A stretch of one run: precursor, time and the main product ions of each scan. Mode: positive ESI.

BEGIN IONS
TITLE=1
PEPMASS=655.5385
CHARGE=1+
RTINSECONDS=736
91.902 1
115.087 1
371.267 3
373.283 24
387.300 1
399.299 10
401.314 3
655.539 100
END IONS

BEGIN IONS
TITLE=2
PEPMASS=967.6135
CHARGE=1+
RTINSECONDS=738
470.195 9
529.244 10
601.268 8
615.284 10
629.297 6
642.269 4
657.295 11
689.319 28
935.590 7
967.615 100
END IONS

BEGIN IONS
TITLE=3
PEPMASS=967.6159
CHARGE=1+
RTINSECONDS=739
470.197 8
502.221 6
529.248 8
583.249 4
601.267 9
615.284 11
642.271 6
657.294 12
689.320 32
967.615 100
END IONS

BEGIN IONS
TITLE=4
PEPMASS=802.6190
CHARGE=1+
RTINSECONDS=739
91.904 4
113.060 4
236.150 9
321.238 5
417.296 4
433.289 4
699.562 12
715.550 100
743.541 10
802.623 59
END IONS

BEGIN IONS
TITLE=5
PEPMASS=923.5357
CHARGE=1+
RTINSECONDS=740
91.907 5
526.199 26
527.209 6
568.216 3
569.217 100
613.206 4
645.226 16
923.534 10
END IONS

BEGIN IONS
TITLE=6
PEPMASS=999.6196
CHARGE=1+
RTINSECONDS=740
91.058 12
91.903 11
299.062 10
355.068 9
629.264 10
689.307 11
721.333 16
940.587 19
967.589 12
999.629 100
END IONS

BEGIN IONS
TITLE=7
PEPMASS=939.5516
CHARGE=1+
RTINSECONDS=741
497.183 14
537.227 13
556.196 100
569.203 7
629.225 68
661.251 9
871.579 3
939.558 9
END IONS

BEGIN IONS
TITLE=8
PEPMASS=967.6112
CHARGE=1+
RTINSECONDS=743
470.197 5
502.224 7
529.249 8
583.231 21
601.268 11
615.278 12
657.295 9
689.320 24
691.272 12
967.614 100
END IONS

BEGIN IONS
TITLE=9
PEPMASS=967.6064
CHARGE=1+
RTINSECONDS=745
502.221 7
529.243 8
583.232 100
601.266 6
615.274 7
657.286 8
659.247 14
689.319 20
691.276 48
967.608 81
END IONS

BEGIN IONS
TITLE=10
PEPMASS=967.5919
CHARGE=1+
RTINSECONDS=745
529.248 4
540.218 5
583.232 100
601.268 5
615.282 6
657.292 5
659.248 18
689.318 11
691.274 40
967.600 53
END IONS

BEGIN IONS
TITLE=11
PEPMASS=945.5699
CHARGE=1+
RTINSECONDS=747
531.238 5
561.250 9
563.224 5
577.245 53
587.228 5
591.260 5
605.241 16
609.270 26
637.266 100
669.293 29
END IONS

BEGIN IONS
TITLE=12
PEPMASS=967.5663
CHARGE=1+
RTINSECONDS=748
524.180 3
525.191 3
540.214 3
583.232 100
601.271 4
615.279 6
659.250 18
689.322 10
691.274 38
END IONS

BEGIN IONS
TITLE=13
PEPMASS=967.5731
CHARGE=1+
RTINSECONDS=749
470.191 4
529.242 5
551.207 4
583.232 100
615.284 8
657.283 5
659.248 17
689.315 16
691.274 31
871.728 5
END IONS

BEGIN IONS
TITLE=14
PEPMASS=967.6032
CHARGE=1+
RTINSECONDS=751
502.223 11
529.245 8
543.260 8
583.232 32
615.286 12
689.317 28
691.276 12
717.100 7
783.382 8
967.617 100
END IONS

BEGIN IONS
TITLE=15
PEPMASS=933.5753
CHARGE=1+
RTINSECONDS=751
531.239 7
549.251 8
561.251 7
577.245 51
595.254 5
605.241 13
637.266 100
654.272 6
655.276 36
865.504 5
END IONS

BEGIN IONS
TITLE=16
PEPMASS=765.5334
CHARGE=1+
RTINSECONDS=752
91.904 4
236.149 11
243.064 10
500.390 5
501.397 5
691.503 9
705.506 4
706.529 5
733.518 13
765.535 100
END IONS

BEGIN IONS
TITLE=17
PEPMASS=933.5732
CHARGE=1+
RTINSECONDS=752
531.240 8
549.250 10
561.248 9
567.261 5
577.245 53
595.254 7
605.240 14
637.266 100
654.270 4
655.277 34
END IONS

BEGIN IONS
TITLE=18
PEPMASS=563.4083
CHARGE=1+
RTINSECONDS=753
91.904 5
142.939 65
184.176 3
563.408 100
END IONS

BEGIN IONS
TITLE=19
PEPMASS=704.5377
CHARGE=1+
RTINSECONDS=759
85.028 5
113.060 8
363.250 6
389.267 4
601.481 18
617.474 100
630.500 20
636.426 4
645.468 4
704.540 66
END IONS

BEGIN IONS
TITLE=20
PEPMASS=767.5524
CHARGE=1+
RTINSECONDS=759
142.938 6
144.102 5
199.020 4
236.149 23
237.152 7
501.394 4
563.408 17
591.532 18
709.584 12
767.554 100
END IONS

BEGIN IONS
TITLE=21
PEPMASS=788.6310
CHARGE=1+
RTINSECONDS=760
113.060 5
184.073 6
236.150 34
313.275 12
500.392 5
524.359 8
591.535 12
701.569 86
714.599 17
788.627 100
END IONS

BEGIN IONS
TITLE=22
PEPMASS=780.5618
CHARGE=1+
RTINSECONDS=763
113.060 5
144.102 8
236.150 35
498.378 7
500.394 11
677.512 15
693.506 100
706.541 17
762.625 12
780.572 37
END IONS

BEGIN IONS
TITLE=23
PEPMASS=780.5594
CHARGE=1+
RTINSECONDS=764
113.060 6
144.102 9
236.150 40
498.382 7
500.395 6
502.409 6
677.514 17
693.507 100
706.541 18
762.623 15
END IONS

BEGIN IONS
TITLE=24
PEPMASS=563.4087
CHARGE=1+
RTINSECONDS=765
142.939 57
186.996 3
563.408 100
END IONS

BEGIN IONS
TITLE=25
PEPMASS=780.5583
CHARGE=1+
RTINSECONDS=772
113.060 8
144.102 9
236.150 48
437.268 9
500.398 8
514.406 7
677.512 8
693.507 100
706.535 16
762.624 12
END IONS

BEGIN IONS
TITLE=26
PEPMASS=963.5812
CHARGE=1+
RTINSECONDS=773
566.249 8
597.272 100
598.279 27
607.256 9
625.268 7
635.249 10
653.262 10
667.277 76
685.288 67
963.592 7
END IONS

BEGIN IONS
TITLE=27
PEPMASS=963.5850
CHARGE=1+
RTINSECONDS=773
546.229 8
567.266 8
597.271 100
598.277 23
625.257 11
635.251 13
653.263 9
667.278 72
685.288 70
945.554 9
END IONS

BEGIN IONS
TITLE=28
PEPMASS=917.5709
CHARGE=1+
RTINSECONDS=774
91.906 7
521.219 7
537.247 7
551.266 100
552.273 23
579.262 46
607.252 14
638.273 12
639.281 53
917.559 31
END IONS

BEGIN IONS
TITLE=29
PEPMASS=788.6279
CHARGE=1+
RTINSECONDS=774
85.029 7
91.903 9
113.060 5
184.074 6
236.149 30
417.298 5
419.316 4
701.569 88
714.597 20
788.629 100
END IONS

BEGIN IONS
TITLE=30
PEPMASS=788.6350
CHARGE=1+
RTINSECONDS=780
184.074 8
236.149 21
419.311 6
500.394 5
524.361 5
626.721 5
701.568 94
714.602 19
717.695 5
788.631 100
END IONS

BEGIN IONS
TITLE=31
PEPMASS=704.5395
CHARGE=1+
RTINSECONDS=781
91.904 3
113.059 7
137.069 5
363.251 9
590.475 6
617.473 100
630.502 22
636.428 3
704.543 61
END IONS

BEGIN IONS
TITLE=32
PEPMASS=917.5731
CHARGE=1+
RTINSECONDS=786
91.906 6
521.219 21
537.226 28
579.261 100
581.241 10
607.257 18
638.275 25
639.281 98
645.270 9
917.565 64
END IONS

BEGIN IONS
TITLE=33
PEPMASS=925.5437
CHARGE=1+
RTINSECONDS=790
510.206 5
527.251 4
553.221 52
587.227 8
597.212 29
615.221 6
629.237 13
647.247 100
721.548 6
925.545 53
END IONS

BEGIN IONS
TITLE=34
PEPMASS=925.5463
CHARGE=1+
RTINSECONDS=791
538.200 4
553.222 48
571.233 4
587.226 12
597.210 20
615.220 5
629.238 15
647.248 100
721.548 5
925.546 61
END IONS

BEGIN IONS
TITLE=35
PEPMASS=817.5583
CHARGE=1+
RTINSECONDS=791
403.393 2
413.277 2
429.057 3
549.285 3
591.499 3
730.594 2
771.554 5
773.533 11
799.553 16
817.560 100
END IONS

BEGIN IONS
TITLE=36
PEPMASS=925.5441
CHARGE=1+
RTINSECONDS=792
91.903 5
538.193 5
553.222 46
587.230 8
597.212 28
615.223 4
629.239 16
647.248 100
721.540 6
925.546 65
END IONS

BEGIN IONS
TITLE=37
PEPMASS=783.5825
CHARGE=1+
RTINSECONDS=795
252.145 4
374.267 14
656.523 100
696.525 14
783.585 7
END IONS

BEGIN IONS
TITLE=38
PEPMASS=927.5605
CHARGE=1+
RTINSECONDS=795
512.217 4
555.237 54
573.250 6
589.243 9
599.228 28
631.257 11
649.263 100
927.559 54
END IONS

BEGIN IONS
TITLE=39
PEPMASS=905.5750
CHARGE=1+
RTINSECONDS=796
503.242 15
521.255 11
533.253 23
549.250 100
559.237 9
566.253 19
577.245 78
608.264 13
609.271 31
626.272 36
END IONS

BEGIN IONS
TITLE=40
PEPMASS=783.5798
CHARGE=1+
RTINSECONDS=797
374.267 13
656.523 100
696.527 13
715.596 3
783.572 7
END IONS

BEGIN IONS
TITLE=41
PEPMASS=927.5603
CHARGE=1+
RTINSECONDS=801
91.906 7
555.237 46
589.244 10
599.228 22
615.788 4
631.253 14
648.250 6
649.265 100
713.868 5
927.557 74
END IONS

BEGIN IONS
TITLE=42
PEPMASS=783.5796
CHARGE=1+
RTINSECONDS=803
374.268 12
656.523 100
696.526 10
783.583 7
END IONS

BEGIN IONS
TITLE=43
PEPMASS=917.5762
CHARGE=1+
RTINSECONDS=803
521.218 11
565.239 3
579.261 47
581.239 6
607.253 6
623.250 4
638.275 16
639.282 100
859.537 4
END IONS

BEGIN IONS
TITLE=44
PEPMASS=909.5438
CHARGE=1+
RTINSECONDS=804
91.903 7
537.228 4
555.237 100
557.259 4
581.214 6
621.467 4
631.252 60
633.272 7
885.530 4
909.545 37
END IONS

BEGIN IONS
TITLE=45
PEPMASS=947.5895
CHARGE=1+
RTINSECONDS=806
531.241 7
549.250 5
561.251 11
577.246 66
605.240 17
609.273 41
637.267 100
668.286 5
669.293 49
947.589 8
END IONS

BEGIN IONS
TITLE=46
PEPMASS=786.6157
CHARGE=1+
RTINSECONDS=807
85.028 4
91.906 3
211.074 5
236.149 9
395.314 4
417.297 11
430.330 6
699.555 100
712.588 15
786.619 98
END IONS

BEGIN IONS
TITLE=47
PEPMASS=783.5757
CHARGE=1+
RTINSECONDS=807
374.266 14
656.524 100
696.526 10
783.587 7
END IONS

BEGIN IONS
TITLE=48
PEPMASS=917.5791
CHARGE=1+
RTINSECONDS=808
521.217 9
579.262 46
581.239 8
607.258 7
621.270 8
623.251 5
638.272 15
639.283 100
859.544 4
917.581 8
END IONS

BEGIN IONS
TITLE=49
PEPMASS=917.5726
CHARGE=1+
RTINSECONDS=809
91.906 4
334.669 4
521.218 10
579.262 39
581.242 5
607.257 5
621.271 10
638.272 14
639.282 100
859.530 4
END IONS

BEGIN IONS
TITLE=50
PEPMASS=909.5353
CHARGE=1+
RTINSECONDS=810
79.054 4
91.906 8
360.201 5
415.115 5
476.470 7
555.232 100
631.243 21
682.544 7
909.539 46
END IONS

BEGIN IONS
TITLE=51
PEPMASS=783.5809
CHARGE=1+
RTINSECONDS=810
374.266 12
656.524 100
696.527 11
END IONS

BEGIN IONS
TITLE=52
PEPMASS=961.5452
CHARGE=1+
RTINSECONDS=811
510.201 3
539.242 100
561.225 18
615.257 7
619.230 5
893.552 19
915.533 3
END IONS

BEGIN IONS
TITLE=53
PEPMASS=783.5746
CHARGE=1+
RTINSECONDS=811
91.907 3
374.267 18
656.523 100
696.528 12
END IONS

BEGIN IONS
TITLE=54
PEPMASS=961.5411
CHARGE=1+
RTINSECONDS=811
539.243 100
561.226 16
615.257 4
893.554 16
915.538 6
END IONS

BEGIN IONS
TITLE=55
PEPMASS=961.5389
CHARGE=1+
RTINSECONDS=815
91.905 5
510.202 3
539.242 100
561.225 16
615.258 8
619.226 6
893.552 18
915.536 5
END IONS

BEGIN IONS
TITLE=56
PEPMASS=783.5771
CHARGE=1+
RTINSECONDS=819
91.904 5
374.267 16
656.524 100
696.529 13
715.598 4
783.576 9
END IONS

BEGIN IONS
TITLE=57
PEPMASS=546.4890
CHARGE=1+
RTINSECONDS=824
80.948 27
90.977 17
91.905 7
158.965 11
206.894 5
216.923 37
226.952 14
501.219 5
528.477 18
546.490 100
END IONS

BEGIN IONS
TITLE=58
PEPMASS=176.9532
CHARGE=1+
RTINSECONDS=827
84.960 100
88.953 92
102.970 16
106.963 18
113.964 52
131.974 24
135.926 20
141.959 41
153.937 65
159.969 42
END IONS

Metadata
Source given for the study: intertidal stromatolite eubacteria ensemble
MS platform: Q Exactive
Preparation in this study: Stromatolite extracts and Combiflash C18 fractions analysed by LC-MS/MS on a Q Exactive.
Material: stromatolite
Setting: intertidal pool
Flag: 3
Dataset: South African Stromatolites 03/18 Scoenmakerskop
